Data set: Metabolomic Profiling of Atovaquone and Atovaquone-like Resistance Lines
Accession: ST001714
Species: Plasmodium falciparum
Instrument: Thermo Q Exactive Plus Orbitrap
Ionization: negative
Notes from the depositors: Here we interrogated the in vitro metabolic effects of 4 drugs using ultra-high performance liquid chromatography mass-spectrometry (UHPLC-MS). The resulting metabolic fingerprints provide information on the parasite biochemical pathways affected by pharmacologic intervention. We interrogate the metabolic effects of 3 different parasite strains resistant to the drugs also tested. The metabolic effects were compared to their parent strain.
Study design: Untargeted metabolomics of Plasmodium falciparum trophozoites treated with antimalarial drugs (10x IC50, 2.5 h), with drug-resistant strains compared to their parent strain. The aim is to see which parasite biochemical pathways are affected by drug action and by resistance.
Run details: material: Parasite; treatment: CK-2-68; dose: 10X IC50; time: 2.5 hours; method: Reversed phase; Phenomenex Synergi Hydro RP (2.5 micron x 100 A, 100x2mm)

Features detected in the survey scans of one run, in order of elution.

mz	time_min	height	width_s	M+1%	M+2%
736.978	7.03	2.8e5	7	-	-
96.986	7.03	2.4e5	3	-	-
143.108	7.03	1.8e5	210	-	-
292.874	7.03	1.2e5	6	-	-
443.812	7.03	1.1e5	10	-	-
158.925	7.04	5.4e5	3	-	-
117.929	7.04	4.9e5	24	-	-
139.980	7.04	4.7e5	9	-	-
608.836	7.04	3.8e5	14	-	-
304.115	7.04	3.7e5	16	-	-
119.035	7.04	2.6e5	41	-	-
96.987	7.04	2.2e5	2	-	-
197.895	7.04	2.0e5	8	-	-
706.813	7.04	1.9e5	11	-	-
114.934	7.04	1.8e5	24	-	-
402.092	7.04	1.6e5	12	-	-
131.944	7.04	1.2e5	9	-	-
722.778	7.04	1.0e5	14	-	-
294.871	7.04	9.3e4	10	-	-
96.952	7.05	2.5e5	3	-	-
194.926	7.05	2.1e5	2	-	-
194.897	7.05	1.1e5	4	-	-
194.918	7.06	4.1e5	5	-	-
176.959	7.06	1.2e5	5	-	-
135.030	7.06	1.0e5	12	-	-
292.871	7.07	1.6e5	5	-	-
541.788	7.07	1.4e5	17	-	-
101.061	7.07	1.1e5	7	-	-
194.973	7.08	5.2e5	6	-	-
96.986	7.08	3.2e5	2	-	-
292.973	7.08	1.9e5	6	-	-
96.957	7.09	6.6e5	2	-	-
398.886	7.09	4.7e5	18	-	-
96.982	7.09	4.5e5	2	-	-
496.863	7.09	4.0e5	20	-	-
96.834	7.09	3.5e5	5	-	-
194.911	7.09	2.8e5	4	-	-
624.801	7.09	2.4e5	11	-	-
639.766	7.09	2.1e5	17	-	-
96.950	7.09	1.6e5	7	-	-
96.880	7.09	1.4e5	6	-	-
176.960	7.09	1.2e5	3	-	-
96.949	7.10	2.2e5	3	-	-
194.986	7.10	1.3e5	9	-	-
96.952	7.11	4.1e5	2	-	-
96.988	7.11	3.3e5	3	-	-
154.975	7.11	3.2e5	7	-	-
588.858	7.11	2.1e5	14	-	-
300.909	7.11	1.3e5	13	-	-
397.890	7.11	1.1e5	17	-	-
195.051	7.12	5.4e5	27	-	-
96.955	7.12	3.5e5	4	-	-
176.056	7.12	3.2e5	11	-	-
757.920	7.12	2.9e5	17	-	-
292.872	7.12	2.9e5	5	-	-
122.966	7.12	2.8e5	15	-	-
194.979	7.12	2.4e5	4	-	-
176.912	7.12	2.4e5	3	-	-
96.957	7.12	2.3e5	6	-	-
177.940	7.12	2.1e5	11	-	-
129.092	7.12	1.5e5	208	-	-
254.913	7.12	1.4e5	20	-	-
97.976	7.12	1.2e5	4	-	-
495.867	7.12	1.2e5	11	-	-
195.333	7.12	1.1e5	7	-	-
512.822	7.12	9.6e4	18	-	-
97.974	7.13	5.5e5	13	-	-
96.952	7.13	3.4e5	5	-	-
220.943	7.13	2.5e5	22	-	-
115.076	7.13	1.1e5	349	-	-
259.022	7.13	1.1e5	5	-	-
195.243	7.13	9.2e4	9	-	-
96.989	7.14	3.6e5	4	-	-
343.020	7.14	3.3e5	9	-	-
197.895	7.14	2.8e5	6	-	-
716.006	7.14	1.6e5	11	-	-
118.927	7.15	1.2e5	20	-	-
96.982	7.16	7.0e5	3	-	-
132.946	7.16	5.4e5	14	-	-
96.953	7.16	5.0e5	3	-	-
667.059	7.16	2.6e5	9	-	-
252.952	7.16	1.1e5	24	-	-
531.126	7.17	3.4e5	7	19	-
782.808	7.17	2.7e5	12	-	-
391.905	7.17	2.0e5	16	-	-
88.048	7.19	4.0e5	88	10	-
569.082	7.19	3.1e5	7	24	-
194.995	7.19	2.5e5	5	-	-
765.036	7.19	2.4e5	7	-	-
194.898	7.19	2.3e5	4	-	-
686.835	7.19	9.3e4	12	-	-
292.975	7.19	2.8e5	11	-	-
537.738	7.19	2.6e5	14	-	-
194.560	7.19	2.3e5	14	-	-
176.960	7.19	2.1e5	6	-	-
184.985	7.19	1.3e5	14	-	-
257.079	7.19	1.2e5	9	-	-
100.040	7.19	1.2e5	26	-	-
195.023	7.19	1.1e5	3	-	-
96.957	7.21	7.0e5	4	-	-
139.980	7.21	6.5e5	16	-	-
96.982	7.21	4.5e5	4	-	-
194.912	7.21	3.3e5	4	-	-
490.881	7.21	3.2e5	17	-	-
194.982	7.21	2.1e5	13	-	-
292.860	7.21	1.2e5	6	-	-
96.957	7.22	3.0e5	3	-	-
96.983	7.22	2.1e5	3	-	-
195.002	7.22	1.4e5	6	-	-
194.917	7.23	2.6e5	5	-	-
194.978	7.23	1.2e5	5	-	-
194.974	7.24	6.0e5	3	-	-
211.001	7.24	5.7e5	8	-	-
96.952	7.24	2.8e5	4	-	-
176.960	7.24	1.5e5	3	-	-
195.335	7.24	1.2e5	9	-	-
308.978	7.25	3.0e5	10	-	-
202.932	7.25	1.0e5	9	-	-
96.987	7.26	3.4e5	5	-	-
96.950	7.26	1.7e5	2	-	-
96.997	7.27	1.1e5	6	-	-
194.920	7.28	4.3e5	4	-	-
96.953	7.28	2.9e5	5	-	-
96.834	7.28	2.5e5	3	-	-
96.980	7.29	6.0e5	2	-	-
96.989	7.29	1.1e5	7	-	-
176.913	7.29	9.8e4	7	-	-
269.923	7.31	1.5e5	7	-	-
319.043	7.31	1.5e5	6	-	-
722.989	7.32	2.1e5	6	-	-
251.071	7.32	1.8e5	6	-	-
249.978	7.32	1.7e5	6	-	-
625.012	7.32	1.5e5	5	-	-
330.870	7.32	1.5e5	11	-	-
144.968	7.33	2.5e5	6	-	-
191.073	7.33	1.7e5	6	-	-
117.036	7.33	1.3e5	3	-	-
291.989	7.33	1.3e5	5	-	-
527.035	7.33	1.3e5	6	-	-
304.230	7.33	1.2e5	5	-	-
417.021	7.33	9.9e4	5	-	-
650.930	7.34	5.5e5	4	8	7
172.134	7.34	2.4e5	4	-	-
174.113	7.34	2.2e5	8	10	-
748.907	7.34	2.1e5	4	-	-
204.124	7.34	1.8e5	13	-	-
672.912	7.34	1.4e5	4	-	-
216.961	7.34	1.3e5	8	-	-
428.847	7.34	1.1e5	9	-	-
617.029	7.35	3.2e5	4	17	-
574.935	7.35	3.1e5	4	-	-
715.006	7.35	1.6e5	4	-	-
199.001	7.35	1.1e5	5	-	-
476.958	7.36	1.9e5	9	-	-
115.921	7.37	7.1e5	12	-	-
160.935	7.37	4.8e5	9	-	-
133.014	7.37	3.0e5	25	-	-
158.939	7.37	1.2e5	4	-	-
159.939	7.37	1.1e5	9	-	-
131.944	7.37	9.9e4	8	-	-
132.923	7.37	9.4e4	8	-	-
582.068	7.37	9.3e4	5	-	-
190.966	7.37	9.2e4	8	-	-
141.976	7.38	2.8e5	5	-	-
124.962	7.38	2.4e5	5	-	-
162.931	7.38	2.3e5	4	-	-
237.062	7.38	2.0e5	8	-	-
386.114	7.38	1.5e5	5	-	-
168.969	7.38	1.0e5	5	-	-
272.187	7.38	9.7e4	9	-	-
116.040	7.38	9.6e4	5	-	-
144.968	7.39	7.5e5	4	-	-
119.032	7.39	4.4e5	5	-	-
190.971	7.39	4.2e5	5	-	-
117.036	7.39	3.9e5	5	-	-
188.975	7.39	2.8e5	5	-	-
139.038	7.39	2.8e5	5	-	-
137.043	7.39	2.0e5	5	-	-
143.971	7.39	2.0e5	4	-	-
189.974	7.39	1.9e5	5	-	-
348.158	7.39	1.6e5	5	19	-
187.979	7.39	1.3e5	4	17	-
118.036	7.39	1.1e5	5	-	-
191.020	7.40	4.2e5	7	10	-
154.975	7.40	3.5e5	8	-	-
85.008	7.40	3.2e5	6	-	-
109.008	7.40	2.7e5	5	15	60
273.218	7.40	2.3e5	4	14	-
222.939	7.40	1.7e5	5	-	-
153.015	7.40	1.6e5	4	-	-
107.013	7.40	1.5e5	4	-	-
362.929	7.40	1.2e5	4	-	-
170.964	7.40	1.0e5	5	-	-
152.019	7.40	9.8e4	5	-	-
135.027	7.40	9.2e4	5	-	-
149.043	7.41	2.4e5	4	-	-
129.015	7.41	2.3e5	4	-	-
331.260	7.41	2.2e5	4	17	-
275.198	7.41	1.9e5	4	-	-
125.023	7.41	1.7e5	5	-	-
